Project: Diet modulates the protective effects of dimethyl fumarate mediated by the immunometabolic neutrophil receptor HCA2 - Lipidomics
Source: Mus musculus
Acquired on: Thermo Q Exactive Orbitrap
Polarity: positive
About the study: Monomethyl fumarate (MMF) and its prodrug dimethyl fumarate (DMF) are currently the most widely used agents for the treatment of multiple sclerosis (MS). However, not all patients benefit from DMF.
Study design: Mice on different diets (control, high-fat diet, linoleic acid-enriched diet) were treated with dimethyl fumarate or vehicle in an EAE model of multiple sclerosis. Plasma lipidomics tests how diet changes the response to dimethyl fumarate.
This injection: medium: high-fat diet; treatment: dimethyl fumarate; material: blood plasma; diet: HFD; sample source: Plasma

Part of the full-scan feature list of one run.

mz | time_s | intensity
784.619 | 1003 | 3.2e5
934.646 | 1003 | 2.1e5
1195.610 | 1003 | 2.0e5
967.638 | 1003 | 1.9e5
915.621 | 1003 | 1.8e5
854.601 | 1003 | 1.8e5
1245.025 | 1005 | 3.0e6
838.181 | 1005 | 2.2e6
1720.357 | 1005 | 2.1e6
1279.020 | 1005 | 1.7e6
919.684 | 1005 | 1.5e6
1109.630 | 1005 | 1.5e6
922.657 | 1005 | 1.1e6
904.714 | 1005 | 9.4e5
1024.770 | 1005 | 8.0e5
1055.658 | 1005 | 7.8e5
1381.003 | 1005 | 7.4e5
1347.007 | 1005 | 7.2e5
874.746 | 1005 | 6.9e5
1687.370 | 1005 | 6.8e5
987.672 | 1005 | 6.8e5
920.705 | 1005 | 5.9e5
1288.017 | 1005 | 5.4e5
1415.497 | 1005 | 5.2e5
871.673 | 1005 | 5.1e5
1031.611 | 1005 | 4.7e5
1274.007 | 1005 | 4.0e5
892.673 | 1005 | 3.2e5
1008.150 | 1005 | 3.0e5
1099.602 | 1005 | 2.9e5
899.650 | 1005 | 2.7e5
1517.473 | 1005 | 2.5e5
926.695 | 1005 | 2.5e5
1036.627 | 1005 | 2.3e5
1110.131 | 1005 | 2.2e5
1167.592 | 1005 | 2.0e5
968.639 | 1005 | 1.8e5
1075.635 | 1005 | 1.8e5
828.681 | 1009 | 3.6e6
844.676 | 1009 | 2.1e6
1177.618 | 1009 | 7.3e5
866.658 | 1009 | 5.7e5
629.547 | 1009 | 5.5e5
1058.630 | 1009 | 3.1e5
1042.143 | 1009 | 2.2e5
1113.618 | 1009 | 1.8e5
998.755 | 1011 | 9.6e5
1191.777 | 1011 | 3.1e5
1313.593 | 1011 | 2.4e5
1649.371 | 1013 | 3.1e6
1646.368 | 1013 | 1.0e6
1718.364 | 1013 | 3.0e5
1259.622 | 1013 | 2.2e5
812.698 | 1015 | 9.9e6
632.633 | 1015 | 5.2e6
786.637 | 1015 | 1.0e6
614.623 | 1015 | 9.3e5
902.663 | 1015 | 5.8e5
679.563 | 1015 | 4.1e5
1038.641 | 1015 | 3.6e5
1106.628 | 1015 | 2.4e5
892.637 | 1015 | 2.4e5
645.620 | 1015 | 2.3e5
808.620 | 1015 | 2.1e5
970.651 | 1015 | 2.0e5
1026.784 | 1017 | 1.9e5
1174.616 | 1017 | 1.7e5
920.311 | 1019 | 4.3e6
670.611 | 1019 | 1.9e6
650.644 | 1019 | 8.1e5
630.619 | 1019 | 7.7e5
649.633 | 1019 | 2.3e5
950.758 | 1019 | 2.1e5
894.696 | 1020 | 5.0e6
672.626 | 1020 | 1.0e6
916.676 | 1020 | 7.3e5
984.666 | 1022 | 2.2e5
1000.776 | 1024 | 9.5e5
974.760 | 1024 | 1.7e5
814.690 | 1025 | 1.7e5
646.613 | 1029 | 8.8e5
624.630 | 1029 | 5.1e5
1054.301 | 1030 | 3.8e5
684.629 | 1030 | 3.5e5
769.612 | 1035 | 1.8e6
747.630 | 1035 | 1.7e6
785.587 | 1035 | 4.9e5
477.337 | 1035 | 3.7e5
485.400 | 1035 | 3.0e5
773.630 | 1035 | 2.0e5
731.596 | 1035 | 1.9e5
870.696 | 1037 | 4.1e6
818.720 | 1037 | 1.2e6
840.702 | 1037 | 3.1e5
960.667 | 1037 | 2.1e5
764.657 | 1037 | 1.7e5
892.678 | 1038 | 4.8e5
733.614 | 1038 | 4.1e5
976.775 | 1038 | 4.0e5
751.625 | 1038 | 2.5e5
836.698 | 1038 | 2.3e5
986.758 | 1038 | 2.3e5
773.605 | 1038 | 1.8e5
650.646 | 1038 | 1.8e5
690.638 | 1040 | 1.4e6
668.656 | 1040 | 1.1e6
658.612 | 1042 | 1.0e7
618.619 | 1042 | 4.5e6
636.630 | 1042 | 2.2e6
1294.235 | 1042 | 6.0e5
600.609 | 1042 | 5.3e5
674.586 | 1042 | 3.2e5
866.702 | 1042 | 2.0e5
705.581 | 1045 | 3.7e5
829.718 | 1047 | 4.6e6
851.700 | 1047 | 1.1e6
832.680 | 1048 | 1.7e5
920.714 | 1049 | 2.4e5
848.697 | 1051 | 8.0e5
808.706 | 1051 | 1.9e5
939.793 | 1051 | 1.9e5
774.639 | 1051 | 1.8e5
858.693 | 1053 | 2.2e5
707.596 | 1053 | 2.1e5
647.560 | 1056 | 1.1e6
962.760 | 1056 | 3.6e5
984.742 | 1056 | 2.6e5
607.568 | 1056 | 1.9e5
1006.726 | 1056 | 1.8e5
634.651 | 1057 | 5.4e5
689.571 | 1057 | 3.8e5
656.633 | 1057 | 2.9e5
904.719 | 1057 | 1.8e5
684.614 | 1057 | 1.8e5
994.334 | 1059 | 2.3e6
856.718 | 1059 | 7.5e5
988.778 | 1059 | 3.2e5
1010.758 | 1059 | 1.7e5
627.536 | 1059 | 1.7e5
906.722 | 1061 | 7.2e5
911.676 | 1061 | 7.0e5
965.809 | 1061 | 4.0e5
836.655 | 1061 | 1.8e5
628.376 | 1063 | 1.6e6
605.550 | 1064 | 5.9e5
608.636 | 1064 | 4.7e5
960.788 | 1064 | 4.3e5
630.618 | 1064 | 2.6e5
698.645 | 1064 | 2.0e5
660.628 | 1066 | 7.0e5
631.565 | 1066 | 4.9e5
1128.320 | 1066 | 4.4e5
638.646 | 1066 | 4.3e5
788.656 | 1066 | 2.5e5
681.581 | 1066 | 1.7e5
1028.809 | 1066 | 1.7e5
683.595 | 1074 | 5.3e5
922.724 | 1074 | 2.1e5
830.699 | 1075 | 1.4e6
804.685 | 1075 | 4.2e5
988.774 | 1075 | 2.8e5
814.682 | 1075 | 2.2e5
852.681 | 1075 | 2.0e5
650.644 | 1077 | 8.3e6
1322.264 | 1077 | 5.2e6
614.623 | 1077 | 2.0e6
688.600 | 1077 | 8.9e5
888.709 | 1077 | 6.7e5
709.693 | 1077 | 3.4e5
740.613 | 1077 | 2.9e5
894.661 | 1077 | 2.5e5
602.623 | 1077 | 2.5e5
708.698 | 1077 | 2.3e5
884.710 | 1077 | 2.2e5
944.577 | 1077 | 2.2e5
264.268 | 1077 | 2.1e5
943.679 | 1077 | 2.0e5
938.724 | 1077 | 1.8e5
880.716 | 1079 | 1.2e6
908.736 | 1079 | 3.6e5
913.688 | 1079 | 3.1e5
958.749 | 1079 | 2.5e5
838.694 | 1081 | 8.1e5
843.648 | 1081 | 7.8e5
895.736 | 1081 | 2.5e5
735.570 | 1081 | 2.4e5
812.655 | 1082 | 2.3e5
978.791 | 1082 | 2.1e5
963.706 | 1082 | 2.0e5
887.673 | 1082 | 2.0e5
1361.206 | 1082 | 1.9e5
657.580 | 1084 | 1.1e6
843.732 | 1084 | 7.2e5
817.607 | 1084 | 4.0e5
652.624 | 1084 | 1.8e5
846.695 | 1085 | 1.3e6
721.578 | 1085 | 6.7e5
699.596 | 1085 | 6.2e5
1128.858 | 1085 | 1.9e5
711.569 | 1087 | 1.7e6
867.649 | 1087 | 2.6e5
793.632 | 1087 | 1.9e5
814.675 | 1088 | 1.9e5
872.711 | 1090 | 1.5e6
707.596 | 1090 | 2.2e5
1068.351 | 1091 | 1.3e6
869.662 | 1094 | 3.8e6
885.637 | 1094 | 6.3e5
1014.788 | 1094 | 3.2e5
1036.769 | 1094 | 2.0e5
864.707 | 1096 | 3.4e6
1202.335 | 1096 | 5.2e5
939.704 | 1098 | 3.6e6
919.679 | 1098 | 1.8e6
914.724 | 1098 | 1.7e6
955.679 | 1098 | 4.3e5
935.653 | 1098 | 3.1e5
922.725 | 1098 | 2.5e5
934.749 | 1100 | 3.4e6
674.641 | 1100 | 1.3e6
652.659 | 1100 | 9.2e5
846.730 | 1100 | 7.4e5
623.503 | 1100 | 5.1e5
917.725 | 1100 | 4.2e5
622.649 | 1100 | 3.0e5
1104.857 | 1100 | 2.0e5
634.648 | 1100 | 1.8e5
806.737 | 1102 | 3.2e5
1665.287 | 1102 | 2.2e5
535.377 | 1102 | 2.1e5
739.565 | 1102 | 2.1e5
599.554 | 1102 | 2.0e5
1040.803 | 1102 | 1.8e5
824.748 | 1102 | 1.7e5
833.583 | 1103 | 3.3e6
1612.230 | 1103 | 2.0e6
854.675 | 1103 | 1.5e6
814.692 | 1103 | 7.7e5
777.617 | 1103 | 6.9e5
840.683 | 1103 | 6.8e5
713.549 | 1103 | 6.4e5
888.707 | 1103 | 6.1e5
893.662 | 1103 | 5.9e5
853.680 | 1103 | 5.5e5
645.487 | 1103 | 4.1e5
671.503 | 1103 | 3.4e5
603.440 | 1103 | 3.2e5
659.503 | 1103 | 2.7e5
763.601 | 1103 | 2.5e5
699.533 | 1103 | 2.4e5
1608.274 | 1103 | 2.3e5
591.440 | 1103 | 1.8e5
727.565 | 1103 | 1.8e5
941.803 | 1106 | 5.3e5
828.690 | 1106 | 3.1e5
986.779 | 1106 | 2.8e5
833.645 | 1106 | 1.8e5
967.820 | 1107 | 9.7e5
898.726 | 1107 | 2.3e5
944.740 | 1107 | 1.7e5
686.642 | 1109 | 1.3e6
990.789 | 1109 | 8.3e5
646.649 | 1109 | 6.7e5
1012.769 | 1109 | 5.4e5
1034.752 | 1109 | 3.4e5
282.278 | 1109 | 2.2e5
991.736 | 1109 | 2.1e5
1007.816 | 1109 | 1.7e5
908.733 | 1110 | 4.8e5
913.690 | 1110 | 4.0e5
664.659 | 1110 | 3.1e5
1170.727 | 1110 | 1.8e5
943.736 | 1110 | 1.7e5
1102.739 | 1110 | 1.7e5
687.568 | 1112 | 7.0e5
822.730 | 1112 | 2.8e5
788.677 | 1112 | 1.9e5
911.652 | 1113 | 2.5e6
709.553 | 1113 | 2.6e5
966.756 | 1115 | 3.5e6
910.749 | 1115 | 1.4e6
915.702 | 1115 | 1.2e6
940.740 | 1115 | 7.8e5
1021.724 | 1115 | 4.1e5
932.747 | 1115 | 3.4e5
1016.762 | 1115 | 3.4e5
569.456 | 1115 | 3.4e5
931.749 | 1115 | 2.1e5
931.678 | 1115 | 1.7e5
971.709 | 1117 | 2.9e6
960.765 | 1117 | 7.3e5
945.694 | 1117 | 7.1e5
965.720 | 1117 | 5.8e5
988.818 | 1117 | 4.6e5
938.671 | 1117 | 4.6e5
987.683 | 1117 | 4.5e5
993.840 | 1117 | 1.9e5
933.692 | 1117 | 1.7e5
840.707 | 1121 | 5.2e6
685.553 | 1121 | 1.1e6
1142.368 | 1121 | 9.4e5
819.646 | 1121 | 6.6e5
1276.354 | 1121 | 6.2e5
919.679 | 1121 | 5.0e5
717.600 | 1121 | 4.9e5
914.723 | 1121 | 4.8e5
712.645 | 1121 | 3.3e5
888.765 | 1121 | 2.2e5
897.750 | 1121 | 1.7e5
845.663 | 1123 | 4.8e6
861.637 | 1123 | 5.6e5
737.584 | 1123 | 1.9e5
659.594 | 1124 | 7.5e5
685.610 | 1124 | 3.1e5
1016.806 | 1126 | 3.1e5
863.674 | 1127 | 3.4e5
889.691 | 1127 | 3.4e5
444.929 | 1127 | 2.1e5
1038.784 | 1127 | 1.8e5
884.733 | 1129 | 4.6e5
658.646 | 1129 | 3.2e5
648.892 | 1129 | 2.1e5
916.738 | 1131 | 8.3e6
790.690 | 1131 | 2.0e6
795.646 | 1131 | 1.5e6
633.577 | 1131 | 1.2e6
909.692 | 1131 | 1.1e6
764.674 | 1131 | 8.9e5
636.664 | 1131 | 8.9e5
937.667 | 1131 | 7.6e5
769.630 | 1131 | 6.8e5
983.778 | 1131 | 4.9e5
569.455 | 1131 | 4.3e5
843.712 | 1131 | 3.9e5
908.743 | 1131 | 3.3e5
848.668 | 1131 | 2.9e5
958.760 | 1131 | 2.3e5
593.585 | 1131 | 2.2e5
713.579 | 1131 | 1.8e5
1720.364 | 1131 | 1.8e5
493.424 | 1131 | 1.7e5
921.693 | 1132 | 5.0e6
963.681 | 1132 | 3.6e6
1013.697 | 1132 | 1.6e6
904.737 | 1132 | 1.5e6
887.651 | 1132 | 1.1e6
984.774 | 1132 | 9.8e5
1872.425 | 1132 | 6.2e5
1923.445 | 1132 | 5.0e5
1796.392 | 1132 | 4.0e5
1034.790 | 1132 | 4.0e5
1846.409 | 1132 | 3.2e5
920.740 | 1132 | 2.4e5
954.752 | 1132 | 2.0e5
1151.670 | 1132 | 1.8e5
595.471 | 1132 | 1.8e5
1822.413 | 1135 | 4.6e5
1156.886 | 1135 | 3.1e5
921.747 | 1135 | 2.3e5
716.879 | 1135 | 2.0e5
770.850 | 1135 | 1.7e5
519.440 | 1137 | 1.1e6
1746.379 | 1137 | 5.5e5
934.758 | 1137 | 5.4e5
799.679 | 1137 | 4.3e5
711.624 | 1137 | 3.9e5
1696.364 | 1137 | 2.7e5
821.661 | 1138 | 1.0e7
913.666 | 1138 | 1.7e6
837.636 | 1138 | 8.0e5
1697.366 | 1138 | 4.5e5
875.712 | 1138 | 4.0e5
700.656 | 1138 | 3.0e5
1071.882 | 1138 | 3.0e5
660.664 | 1138 | 2.4e5
1670.346 | 1138 | 1.8e5
711.567 | 1140 | 7.5e5
957.693 | 1140 | 2.1e5
878.723 | 1140 | 1.9e5
936.763 | 1142 | 2.5e6
941.719 | 1142 | 2.2e6
1216.385 | 1142 | 7.4e5
1018.821 | 1142 | 4.3e5
1350.371 | 1144 | 6.9e5
1848.426 | 1146 | 1.0e6
858.728 | 1146 | 8.7e5
1772.393 | 1146 | 7.1e5
852.853 | 1146 | 2.1e5
1874.440 | 1148 | 6.3e6
989.696 | 1148 | 4.6e6
902.729 | 1148 | 3.1e6
598.489 | 1148 | 2.6e6
930.752 | 1148 | 2.5e6
959.779 | 1148 | 1.9e6
621.486 | 1148 | 1.8e6
1010.789 | 1148 | 1.6e6
1819.470 | 1148 | 1.5e6
1924.452 | 1148 | 1.4e6
919.852 | 1148 | 1.3e6
1127.669 | 1148 | 1.1e6
